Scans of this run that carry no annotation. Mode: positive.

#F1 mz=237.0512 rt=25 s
strong (>30%): 51.9389 55.9323 66.0305 120.9501 215.8497
medium (5-30%): 58.9773 133.9324

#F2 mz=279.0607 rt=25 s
strong (>30%): 55.9347 59.9290 69.9846 72.9349 114.9486 116.9032 120.9501
medium (5-30%): 137.9180 158.9203

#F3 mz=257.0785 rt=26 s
strong (>30%): 51.9387 68.9616 71.0717 127.8673 188.8584
medium (5-30%): 56.9617 57.9339

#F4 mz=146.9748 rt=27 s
strong (>30%): 55.9342 72.9369
medium (5-30%): 52.0157 57.9363 60.9297 62.9809 74.0131 87.9033 104.9090

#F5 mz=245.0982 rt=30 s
strong (>30%): 54.9852 56.9404 70.0656 72.9370
medium (5-30%): 57.9799 78.9931 142.9555 154.8899

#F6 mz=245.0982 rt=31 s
strong (>30%): 70.0643 81.0416 90.9044
medium (5-30%): 55.9333 58.9670 69.0485 71.0668 72.9394 87.0034 88.9732 91.0498

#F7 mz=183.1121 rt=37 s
strong (>30%): 52.9389 53.9398 55.0536 60.9891
medium (5-30%): 84.0402

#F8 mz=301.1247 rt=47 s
strong (>30%): 82.0389 156.0525
medium (5-30%): 56.0485 77.0353 94.0665 98.9748 112.8947 182.0893

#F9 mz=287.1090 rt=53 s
strong (>30%): 72.9355
medium (5-30%): 56.9404 70.9394 70.9570 83.0048 84.9587 87.0030 89.0412 91.0530 127.8673 128.8661 140.0484 154.0706 171.0252

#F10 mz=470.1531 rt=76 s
strong (>30%): 97.0443 240.9340 295.9300 296.9628
medium (5-30%): 154.0563 164.9658 198.0678
weak (<5%): 293.9369

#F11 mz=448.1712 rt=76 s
strong (>30%): 136.9856
medium (5-30%): 56.0342 74.0395 81.0103 108.9995
weak (<5%): 137.9888

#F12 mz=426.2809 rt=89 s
strong (>30%): 55.0112 56.9581 67.0467 91.0433 93.0591 115.0402 118.0414 122.9454 137.0041 137.0843 144.9433 220.0654 231.0530
medium (5-30%): 157.0312

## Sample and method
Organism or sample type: Antarctic bacteria
Instrument: Agilent QTOF
Medium: CGA
Study: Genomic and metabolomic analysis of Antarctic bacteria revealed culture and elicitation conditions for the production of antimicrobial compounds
